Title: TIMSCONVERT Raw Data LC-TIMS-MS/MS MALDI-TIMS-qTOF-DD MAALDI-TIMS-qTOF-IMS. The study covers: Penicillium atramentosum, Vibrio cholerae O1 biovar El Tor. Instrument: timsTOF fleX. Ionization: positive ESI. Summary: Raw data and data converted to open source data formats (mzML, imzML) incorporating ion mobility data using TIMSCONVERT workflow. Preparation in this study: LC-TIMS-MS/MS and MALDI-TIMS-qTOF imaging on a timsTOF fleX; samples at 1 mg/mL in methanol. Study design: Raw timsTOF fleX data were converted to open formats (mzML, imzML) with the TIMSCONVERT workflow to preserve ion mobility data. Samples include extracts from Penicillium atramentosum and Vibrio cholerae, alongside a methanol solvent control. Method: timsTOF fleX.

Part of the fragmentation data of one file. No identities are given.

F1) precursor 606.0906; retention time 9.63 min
Large (>30%): m/z 101.060	101.098	131.109	133.087	145.123	145.124	175.118	177.132	191.132	248.160	303.199	306.867	313.897	346.237	359.251	362.920	417.034	600.071

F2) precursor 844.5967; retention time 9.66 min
Small (<10%): m/z 101.060	101.098	114.069	117.055	117.093	124.080	131.111	133.087	172.110	229.147	844.592
Medium (10-30%): m/z 113.063	844.597	844.602	844.606
Large (>30%): m/z 113.060	113.062

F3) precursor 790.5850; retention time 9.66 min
Small (<10%): m/z 103.042	117.093	133.091	135.094	143.182	177.117	177.119	592.361	774.565	775.564	788.578
Medium (10-30%): m/z 591.358	592.357
Large (>30%): m/z 133.087	133.089	790.581	790.585	790.594

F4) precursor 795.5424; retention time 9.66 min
Small (<10%): m/z 114.136	538.837	575.484	647.443	663.976	793.601
Medium (10-30%): m/z 101.061	102.069	133.087	340.238	663.948	795.547
Large (>30%): m/z 795.543	795.552

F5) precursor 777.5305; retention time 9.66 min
Small (<10%): m/z 101.096	115.077	129.096	133.089	177.115	300.207	375.264	562.723	572.387	654.203	775.528
Medium (10-30%): m/z 101.099	347.255	439.059	777.523	777.528
Large (>30%): m/z 777.536	777.541

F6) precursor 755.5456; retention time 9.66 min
Medium (10-30%): m/z 99.079	101.098	115.079	117.093	157.128	159.143	215.167	273.208	331.253	499.895	755.556
Large (>30%): m/z 99.081	99.082	99.084	115.075	157.124	157.126	215.165

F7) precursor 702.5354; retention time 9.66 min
Small (<10%): m/z 131.073	134.093	177.115	353.217	357.283	421.350	465.389	504.307	504.336	528.259	555.280	686.516	688.529
Medium (10-30%): m/z 503.307
Large (>30%): m/z 133.087	702.541

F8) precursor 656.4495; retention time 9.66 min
Medium (10-30%): m/z 133.092	173.100	177.115	227.211	398.231	434.185	457.375	459.286	492.272	502.240	568.315	639.362	641.485	656.444	656.456
Large (>30%): m/z 133.087	133.091	459.283

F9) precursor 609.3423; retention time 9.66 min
Medium (10-30%): m/z 132.112	133.089	147.103	176.128	345.740	411.262	419.309
Large (>30%): m/z 103.076	103.078	105.070	113.055	270.200	300.237	301.188	609.335	609.339	609.347	609.350

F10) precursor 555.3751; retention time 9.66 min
Large (>30%): m/z 99.081	101.096	101.098	101.099	133.087	133.089	145.126	147.103	165.100	177.117	224.137	230.148	278.837	307.848	359.272	427.026	500.347	549.409

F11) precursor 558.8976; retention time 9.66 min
Large (>30%): m/z 101.061	101.098	103.079	129.094	133.089	147.103	147.105	208.139	309.819	324.213	343.256	366.935	384.234	395.784	401.954	492.661	549.898	550.887

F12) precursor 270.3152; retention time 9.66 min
Small (<10%): m/z 186.224
Large (>30%): m/z 270.314	270.317	270.319
